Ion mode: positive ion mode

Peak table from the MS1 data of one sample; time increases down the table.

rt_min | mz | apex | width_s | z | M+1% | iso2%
9.92 | 110.524 | 7.1e0 | 3 | - | - | -
9.92 | 130.017 | 5.3e0 | 2 | - | - | -
9.93 | 156.976 | 1.3e1 | 4 | - | - | -
9.93 | 110.022 | 3.3e1 | 10 | - | - | -
9.93 | 241.889 | 2.7e1 | 5 | - | - | -
9.93 | 112.962 | 1.5e1 | 7 | - | - | -
9.95 | 127.972 | 8.0e0 | 5 | - | - | -
9.96 | 159.968 | 1.7e1 | 10 | - | - | -
9.96 | 391.290 | 4.1e0 | 5 | - | - | -
9.97 | 141.001 | 1.3e1 | 6 | - | - | -
9.97 | 149.956 | 7.1e0 | 3 | - | - | -
9.97 | 125.966 | 7.1e0 | 4 | - | - | -
9.97 | 139.029 | 4.1e0 | 8 | - | - | -
9.99 | 100.014 | 8.1e0 | 6 | - | - | -
9.99 | 119.085 | 5.1e0 | 5 | - | - | -
9.99 | 122.959 | 3.0e0 | 5 | - | - | -
9.99 | 110.021 | 4.0e1 | 22 | - | - | -
9.99 | 139.988 | 3.0e1 | 6 | - | - | -
9.99 | 125.970 | 3.0e0 | 3 | - | - | -
10.00 | 114.975 | 8.1e0 | 4 | - | - | -
10.01 | 182.982 | 2.5e1 | 11 | - | - | -
10.02 | 110.518 | 4.1e0 | 3 | - | - | -
10.03 | 415.218 | 2.3e1 | 10 | - | - | -
10.03 | 112.962 | 1.5e1 | 6 | - | - | -
10.03 | 112.518 | 1.3e1 | 13 | - | - | -
10.03 | 129.956 | 4.1e0 | 4 | - | - | -
10.04 | 146.988 | 4.1e0 | 3 | - | - | -
10.05 | 115.966 | 2.0e1 | 10 | - | - | -
10.05 | 303.890 | 1.6e1 | 4 | - | - | -
10.05 | 254.924 | 5.1e0 | 5 | - | - | -
10.07 | 139.992 | 3.3e1 | 8 | - | - | -
10.08 | 111.114 | 4.6e0 | 5 | - | - | -
10.09 | 346.300 | 2.6e1 | 5 | - | - | -
10.09 | 142.992 | 1.0e1 | 3 | - | - | -
10.09 | 165.986 | 1.0e1 | 5 | - | - | -
10.09 | 117.960 | 9.1e0 | 3 | - | - | -
10.09 | 113.016 | 8.9e0 | 2 | - | - | -
10.09 | 126.959 | 6.1e0 | 5 | - | - | -
10.10 | 111.525 | 1.9e1 | 5 | - | - | -
10.10 | 171.994 | 1.0e1 | 5 | - | - | -
10.10 | 137.962 | 5.4e0 | 4 | - | - | -
10.10 | 102.124 | 4.1e0 | 6 | - | - | -
10.11 | 130.011 | 1.0e1 | 8 | - | - | -
10.11 | 169.984 | 1.5e1 | 6 | - | - | -
10.11 | 100.006 | 8.1e0 | 2 | - | - | -
10.12 | 102.034 | 4.3e0 | 4 | - | - | -
10.12 | 160.974 | 3.0e0 | 4 | - | - | -
10.12 | 109.521 | 3.0e0 | 7 | - | - | -
10.13 | 337.243 | 2.9e1 | 5 | - | - | -
10.13 | 153.984 | 7.1e0 | 5 | - | - | -
10.14 | 170.985 | 3.0e0 | 4 | - | - | -
10.15 | 201.029 | 7.1e0 | 6 | - | - | -
10.16 | 100.013 | 8.1e0 | 5 | - | - | -
10.16 | 259.895 | 6.1e0 | 3 | - | - | -
10.16 | 111.983 | 2.2e1 | 8 | - | - | -
10.17 | 659.370 | 3.4e1 | 4 | - | - | -
10.17 | 182.986 | 1.7e1 | 4 | - | - | -
10.18 | 135.117 | 1.7e1 | 4 | - | - | -
10.18 | 261.235 | 1.3e1 | 4 | - | - | -
10.18 | 569.261 | 1.0e1 | 3 | - | - | -
10.18 | 100.957 | 3.0e0 | 4 | - | - | -
10.19 | 156.980 | 1.2e1 | 6 | - | - | -
10.19 | 147.967 | 6.1e0 | 4 | - | - | -
10.19 | 109.020 | 3.0e0 | 5 | - | - | -
10.20 | 497.322 | 2.5e1 | 5 | - | - | -
10.20 | 169.980 | 1.4e1 | 3 | - | - | -
10.20 | 163.987 | 5.1e0 | 4 | - | - | -
10.22 | 154.993 | 1.8e1 | 5 | - | - | -
10.23 | 381.271 | 2.2e1 | 3 | - | - | -
10.23 | 142.995 | 5.1e0 | 4 | - | - | -
10.24 | 159.970 | 1.5e1 | 4 | - | - | -
10.24 | 114.021 | 5.7e0 | 2 | - | - | -
10.25 | 730.298 | 2.2e1 | 7 | - | - | -
10.25 | 151.094 | 6.8e0 | 3 | - | - | -
10.25 | 125.968 | 5.7e0 | 8 | - | - | -
10.26 | 381.263 | 2.8e1 | 12 | - | - | -
10.26 | 732.295 | 6.1e0 | 7 | - | - | -
10.27 | 115.966 | 2.3e1 | 22 | - | - | -
10.27 | 337.242 | 2.2e1 | 8 | - | - | -
10.27 | 113.017 | 1.4e1 | 14 | - | - | -
10.27 | 185.990 | 9.0e0 | 4 | - | - | -
10.27 | 146.947 | 4.1e0 | 4 | - | - | -
10.27 | 306.891 | 3.0e0 | 4 | - | - | -
10.27 | 102.008 | 3.0e0 | 3 | - | - | -
10.28 | 184.988 | 2.4e1 | 4 | - | - | -
10.28 | 390.326 | 2.3e1 | 6 | - | - | -
10.28 | 415.220 | 1.7e1 | 4 | - | - | -
10.28 | 101.509 | 5.1e0 | 8 | - | - | -
10.28 | 390.333 | 2.4e1 | 6 | - | - | -
10.28 | 731.314 | 1.1e1 | 4 | - | - | -
10.28 | 360.318 | 7.1e0 | 4 | - | - | -
10.28 | 153.983 | 7.1e0 | 4 | - | - | -
10.28 | 209.194 | 5.1e0 | 2 | - | - | -
10.29 | 101.013 | 6.1e0 | 11 | - | - | -
10.29 | 338.247 | 5.1e0 | 3 | - | - | -
10.30 | 140.961 | 5.1e0 | 4 | - | - | -
10.30 | 661.414 | 3.0e0 | 5 | - | - | -
10.31 | 261.223 | 1.0e1 | 4 | - | - | -
10.31 | 191.185 | 1.0e1 | 5 | - | - | -
10.31 | 244.897 | 4.1e0 | 3 | - | - | -
10.32 | 341.275 | 6.1e0 | 5 | - | - | -
10.32 | 101.505 | 5.1e0 | 4 | - | - | -
10.33 | 156.976 | 1.4e1 | 6 | - | - | -
10.33 | 295.234 | 3.0e0 | 5 | - | - | -
10.34 | 184.985 | 2.7e1 | 10 | - | - | -
10.34 | 128.952 | 3.8e1 | 7 | - | - | -
10.35 | 143.962 | 2.5e1 | 4 | - | - | -
10.35 | 367.155 | 1.7e1 | 7 | - | - | -
10.35 | 477.272 | 1.4e1 | 2 | - | - | -
10.35 | 102.131 | 6.6e0 | 5 | - | - | -
10.35 | 101.968 | 5.1e0 | 5 | - | - | -
10.36 | 112.520 | 1.8e1 | 7 | - | - | -
10.36 | 155.987 | 4.1e0 | 2 | - | - | -
10.36 | 447.243 | 3.0e0 | 5 | - | - | -
10.37 | 172.000 | 1.0e1 | 4 | - | - | -
10.37 | 124.963 | 6.1e0 | 2 | - | - | -
10.38 | 160.999 | 4.1e0 | 3 | - | - | -
10.40 | 694.406 | 2.3e1 | 9 | - | - | -
10.40 | 154.990 | 1.8e1 | 5 | - | - | -
10.40 | 101.071 | 7.8e0 | 6 | - | - | -
10.40 | 169.975 | 1.7e1 | 4 | - | - | -
10.40 | 376.315 | 1.0e1 | 9 | - | - | -
10.40 | 700.379 | 9.1e0 | 4 | - | - | -
10.40 | 191.169 | 7.1e0 | 5 | - | - | -
10.41 | 303.885 | 8.1e0 | 4 | - | - | -
10.41 | 101.076 | 7.9e0 | 7 | - | - | -
10.41 | 577.281 | 7.8e0 | 5 | - | - | -
10.42 | 732.302 | 1.2e1 | 6 | - | - | -
10.42 | 158.005 | 1.2e1 | 4 | - | - | -
10.42 | 452.245 | 1.0e1 | 5 | - | - | -
10.42 | 130.009 | 8.1e0 | 4 | - | - | -
10.42 | 309.210 | 7.1e0 | 5 | - | - | -
10.43 | 659.370 | 1.7e1 | 3 | - | - | -
10.43 | 677.373 | 1.2e1 | 4 | - | - | -
10.43 | 113.024 | 1.2e1 | 5 | - | - | -
10.43 | 366.384 | 6.1e0 | 6 | - | - | -
10.43 | 114.015 | 4.1e0 | 7 | - | - | -
10.44 | 571.225 | 9.1e0 | 4 | - | - | -
10.45 | 390.323 | 1.9e1 | 2 | - | - | -
10.46 | 153.983 | 9.1e0 | 6 | - | - | -
10.46 | 366.647 | 8.1e0 | 2 | - | - | -
10.46 | 335.263 | 3.9e1 | 14 | - | - | -
10.46 | 112.963 | 2.0e1 | 7 | - | - | -
10.46 | 497.321 | 1.8e1 | 15 | - | - | -
10.46 | 700.369 | 1.6e1 | 7 | - | - | -
10.46 | 695.415 | 1.6e1 | 3 | - | - | -
10.46 | 101.011 | 1.0e1 | 4 | - | - | -
10.46 | 110.524 | 8.1e0 | 2 | - | - | -
10.46 | 135.129 | 5.1e0 | 4 | - | - | -
10.47 | 143.959 | 2.1e1 | 5 | - | - | -
10.48 | 113.019 | 1.5e1 | 14 | - | - | -
10.48 | 158.009 | 1.1e1 | 4 | - | - | -
10.49 | 293.216 | 2.2e1 | 8 | - | - | -
10.50 | 367.649 | 1.0e1 | 10 | - | - | -
10.51 | 699.363 | 3.6e1 | 12 | - | - | -
10.52 | 659.361 | 1.4e1 | 3 | - | - | -
10.52 | 366.150 | 9.1e0 | 7 | - | - | -
10.52 | 358.809 | 4.1e0 | 3 | - | - | -
10.52 | 171.999 | 9.0e0 | 5 | - | - | -
10.52 | 108.958 | 4.1e0 | 4 | - | - | -
10.54 | 112.523 | 1.5e1 | 3 | - | - | -
10.54 | 176.974 | 4.1e0 | 3 | - | - | -
10.55 | 367.148 | 2.1e1 | 4 | - | - | -
10.55 | 275.203 | 1.2e1 | 2 | - | - | -
10.55 | 144.984 | 1.1e1 | 5 | - | - | -
10.55 | 153.984 | 6.1e0 | 7 | - | - | -
10.55 | 458.284 | 5.9e0 | 5 | - | - | -
10.56 | 452.230 | 1.4e1 | 4 | - | - | -
10.58 | 617.249 | 1.6e1 | 5 | - | - | -
10.58 | 114.020 | 6.1e0 | 4 | - | - | -
10.58 | 286.128 | 5.1e0 | 3 | - | - | -
10.58 | 104.118 | 4.1e0 | 4 | - | - | -
10.58 | 477.289 | 2.5e1 | 5 | - | - | -
10.58 | 102.017 | 7.1e0 | 4 | - | - | -
10.58 | 110.523 | 7.1e0 | 6 | - | - | -
10.60 | 730.284 | 2.5e1 | 4 | - | - | -
10.60 | 111.985 | 2.3e1 | 6 | - | - | -
10.60 | 412.205 | 1.1e1 | 5 | - | - | -
10.60 | 286.128 | 5.1e0 | 3 | - | - | -
10.60 | 113.518 | 4.1e0 | 6 | - | - | -
10.61 | 154.995 | 2.3e1 | 11 | - | - | -
10.61 | 293.219 | 2.3e1 | 7 | - | - | -
10.61 | 111.519 | 2.1e1 | 9 | - | - | -
10.61 | 159.969 | 1.2e1 | 4 | - | - | -
10.61 | 102.097 | 4.1e0 | 5 | - | - | -
10.62 | 158.006 | 1.1e1 | 5 | - | - | -
10.63 | 102.032 | 4.1e0 | 6 | - | - | -
10.64 | 165.987 | 1.0e1 | 9 | - | - | -
10.64 | 367.153 | 9.1e0 | 5 | - | - | -
10.64 | 468.303 | 5.1e0 | 6 | - | - | -
10.64 | 124.961 | 5.1e0 | 4 | - | - | -
10.64 | 392.141 | 4.1e0 | 4 | - | - | -
10.65 | 145.957 | 1.2e1 | 4 | - | - | -
10.65 | 240.114 | 6.1e0 | 5 | - | - | -
10.66 | 732.297 | 4.1e0 | 5 | - | - | -
10.67 | 184.988 | 3.0e1 | 10 | - | - | -
10.67 | 114.966 | 8.1e0 | 6 | - | - | -
10.67 | 282.912 | 7.1e0 | 4 | - | - | -
10.67 | 156.963 | 7.1e0 | 5 | - | - | -
10.68 | 492.280 | 1.7e1 | 3 | - | - | -
